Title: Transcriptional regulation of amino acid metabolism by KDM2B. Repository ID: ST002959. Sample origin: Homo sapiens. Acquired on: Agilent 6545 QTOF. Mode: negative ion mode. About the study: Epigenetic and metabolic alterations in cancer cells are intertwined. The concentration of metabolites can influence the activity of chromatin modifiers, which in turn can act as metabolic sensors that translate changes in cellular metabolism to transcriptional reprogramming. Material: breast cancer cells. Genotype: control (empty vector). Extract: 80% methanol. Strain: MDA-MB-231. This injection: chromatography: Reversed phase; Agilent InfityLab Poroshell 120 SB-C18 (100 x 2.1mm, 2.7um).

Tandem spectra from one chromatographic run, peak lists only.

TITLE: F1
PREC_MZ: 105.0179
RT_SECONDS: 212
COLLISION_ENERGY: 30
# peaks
51.9722, 9%
59.0125, 15%
72.9916, 44%
105.0179, 100%

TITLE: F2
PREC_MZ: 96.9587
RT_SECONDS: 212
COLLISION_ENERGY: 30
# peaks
78.9574, 100%
79.9557, 5%
96.9584, 97%

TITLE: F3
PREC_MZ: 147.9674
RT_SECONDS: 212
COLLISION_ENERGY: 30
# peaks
53.4883, 16%
60.7914, 13%
69.8701, 12%
72.9319, 14%
76.1378, 14%
77.9641, 67%
119.4995, 14%
147.9678, 100%

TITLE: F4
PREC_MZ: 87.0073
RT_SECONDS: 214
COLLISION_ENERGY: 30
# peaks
56.7002, 21%
59.4400, 19%
71.2336, 22%
87.0075, 100%

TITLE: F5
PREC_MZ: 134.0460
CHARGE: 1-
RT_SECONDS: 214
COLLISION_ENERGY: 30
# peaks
71.6598, 11%
74.3063, 7%
90.1622, 6%
105.9540, 7%
107.0350, 16%
119.3410, 7%
134.0465, 100%

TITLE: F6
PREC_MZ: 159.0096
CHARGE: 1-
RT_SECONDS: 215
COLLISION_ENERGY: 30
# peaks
75.9962, 1%
78.9574, 2%
92.9938, 2%
97.0644, 2%
100.0078, 11%
101.0037, 20%
115.0190, 2%
119.0091, 1%
130.9825, 6%
132.0943, 1%
159.0103, 100%

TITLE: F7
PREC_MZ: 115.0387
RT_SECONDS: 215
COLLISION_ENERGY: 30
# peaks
50.7421, 47%
60.6107, 45%
70.0315, 40%
71.6408, 100%
76.4278, 45%
115.0389, 57%

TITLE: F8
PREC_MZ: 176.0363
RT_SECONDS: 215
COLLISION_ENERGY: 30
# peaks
70.0360, 6%
72.9916, 3%
75.0074, 2%
78.9575, 100%
92.9938, 2%
100.0078, 26%
101.0037, 98%
130.0181, 3%
131.0142, 7%
132.0338, 2%
133.0294, 5%
145.0288, 7%
146.0259, 57%
146.9609, 7%
158.9249, 34%
174.0069, 5%
176.0341, 8%

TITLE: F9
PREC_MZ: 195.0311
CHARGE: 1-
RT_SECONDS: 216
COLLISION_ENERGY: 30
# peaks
61.0087, 5%
89.0035, 9%
116.9982, 5%
130.9913, 8%
160.8403, 100%
190.9990, 4%
193.0154, 4%
195.0302, 3%

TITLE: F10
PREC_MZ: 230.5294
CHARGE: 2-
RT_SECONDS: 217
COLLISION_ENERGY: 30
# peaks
72.9325, 5%
78.9575, 100%
96.9919, 5%
99.9243, 8%
101.0036, 7%
115.0027, 12%
134.0455, 18%
145.0136, 4%
172.5229, 15%
185.8743, 13%
187.8732, 4%
206.0673, 45%
208.5355, 6%
211.8712, 5%
250.0578, 5%
266.0882, 9%
346.0602, 6%
382.1005, 7%

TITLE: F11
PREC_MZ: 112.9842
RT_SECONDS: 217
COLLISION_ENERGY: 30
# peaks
68.9943, 100%
71.8500, 2%
112.9839, 7%

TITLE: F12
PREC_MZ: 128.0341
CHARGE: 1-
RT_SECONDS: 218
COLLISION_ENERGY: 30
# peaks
52.7037, 20%
70.0876, 100%
76.7642, 19%
88.7467, 18%
128.0344, 29%

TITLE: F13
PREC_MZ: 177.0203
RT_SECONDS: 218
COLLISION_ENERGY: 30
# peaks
78.9574, 99%
92.9947, 3%
100.0080, 10%
101.0036, 100%
113.0008, 3%
131.0153, 7%
133.0294, 4%
141.8673, 3%
146.0258, 28%
158.9247, 39%
174.0091, 2%
175.0037, 16%

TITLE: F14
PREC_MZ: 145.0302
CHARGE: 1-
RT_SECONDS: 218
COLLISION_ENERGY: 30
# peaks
87.0245, 37%
101.0036, 26%
105.0587, 7%
145.0298, 100%

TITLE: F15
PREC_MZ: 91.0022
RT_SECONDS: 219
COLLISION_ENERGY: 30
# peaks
61.9834, 62%
72.5037, 100%

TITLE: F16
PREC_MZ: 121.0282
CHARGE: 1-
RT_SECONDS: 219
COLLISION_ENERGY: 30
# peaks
55.3484, 5%
63.4129, 4%
71.6276, 10%
84.4525, 6%
101.2631, 4%
121.0280, 100%

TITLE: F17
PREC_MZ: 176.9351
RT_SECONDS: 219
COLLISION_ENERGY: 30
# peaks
78.9574, 100%
100.0077, 12%
101.0036, 85%
113.0008, 3%
131.0153, 7%
133.0294, 6%
141.8673, 4%
146.0258, 30%
158.9247, 38%
174.0091, 3%
175.0039, 16%
176.9346, 46%

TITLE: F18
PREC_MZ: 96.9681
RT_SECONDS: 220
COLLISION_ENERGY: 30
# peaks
78.9574, 100%
79.9556, 4%

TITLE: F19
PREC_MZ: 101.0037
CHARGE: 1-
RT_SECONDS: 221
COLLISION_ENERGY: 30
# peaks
55.5304, 5%
59.5894, 6%
61.8757, 5%
64.4682, 6%
72.1682, 8%
80.7282, 6%
96.0609, 5%
101.0037, 100%

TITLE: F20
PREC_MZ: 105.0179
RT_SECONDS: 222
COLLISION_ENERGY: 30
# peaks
72.0544, 21%
72.9916, 54%
75.0074, 15%
105.0178, 100%

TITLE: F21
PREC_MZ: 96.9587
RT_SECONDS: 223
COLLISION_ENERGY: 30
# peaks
78.9574, 94%
79.9561, 4%
96.9584, 100%

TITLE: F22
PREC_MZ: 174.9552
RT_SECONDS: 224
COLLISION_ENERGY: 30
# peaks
72.9917, 9%
75.0073, 8%
100.0078, 23%
101.0037, 54%
115.0389, 3%
117.0354, 2%
118.9648, 7%
131.0137, 7%
145.0285, 18%
146.0260, 27%
146.9593, 100%
147.9630, 2%

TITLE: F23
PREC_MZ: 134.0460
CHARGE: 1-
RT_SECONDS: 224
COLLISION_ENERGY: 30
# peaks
61.6680, 7%
67.1862, 7%
74.1989, 8%
134.0468, 100%

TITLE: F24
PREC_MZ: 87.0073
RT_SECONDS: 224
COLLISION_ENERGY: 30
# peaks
74.4675, 26%
87.0075, 100%

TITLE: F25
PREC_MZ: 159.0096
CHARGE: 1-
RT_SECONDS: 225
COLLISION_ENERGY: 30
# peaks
72.9916, 2%
97.0644, 3%
100.0076, 10%
101.0036, 21%
114.9875, 3%
130.9825, 9%
159.0103, 100%

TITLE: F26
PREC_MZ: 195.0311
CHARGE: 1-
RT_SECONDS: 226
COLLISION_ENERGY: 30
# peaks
61.0087, 5%
75.0074, 2%
89.0035, 10%
116.9992, 7%
130.9908, 8%
158.8450, 3%
160.8403, 100%
190.9990, 5%
193.0154, 4%
195.0302, 4%

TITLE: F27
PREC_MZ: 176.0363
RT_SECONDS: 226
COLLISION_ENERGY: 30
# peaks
72.9916, 2%
78.9574, 90%
92.9947, 4%
100.0078, 29%
101.0036, 100%
113.0008, 3%
119.0152, 2%
131.0135, 7%
133.0309, 5%
145.0285, 4%
146.0258, 53%
146.9594, 8%
147.9630, 3%
158.9247, 37%
174.0091, 5%
176.0348, 8%

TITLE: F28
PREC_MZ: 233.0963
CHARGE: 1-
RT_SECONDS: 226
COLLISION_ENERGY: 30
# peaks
58.9931, 12%
59.9964, 4%
72.9916, 4%
75.9422, 3%
101.0036, 15%
102.0037, 27%
103.0008, 26%
155.1177, 100%
156.1214, 7%
157.1908, 4%
164.0709, 8%
189.0216, 6%
190.0189, 13%

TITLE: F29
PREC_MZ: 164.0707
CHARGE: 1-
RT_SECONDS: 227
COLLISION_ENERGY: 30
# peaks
72.0075, 27%
89.0034, 3%
96.9683, 7%
103.0543, 2%
134.0246, 3%
136.9307, 10%
147.0438, 100%
148.0463, 6%
164.0709, 83%

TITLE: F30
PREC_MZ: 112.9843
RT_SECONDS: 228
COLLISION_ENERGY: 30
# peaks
68.9943, 100%
112.9837, 4%
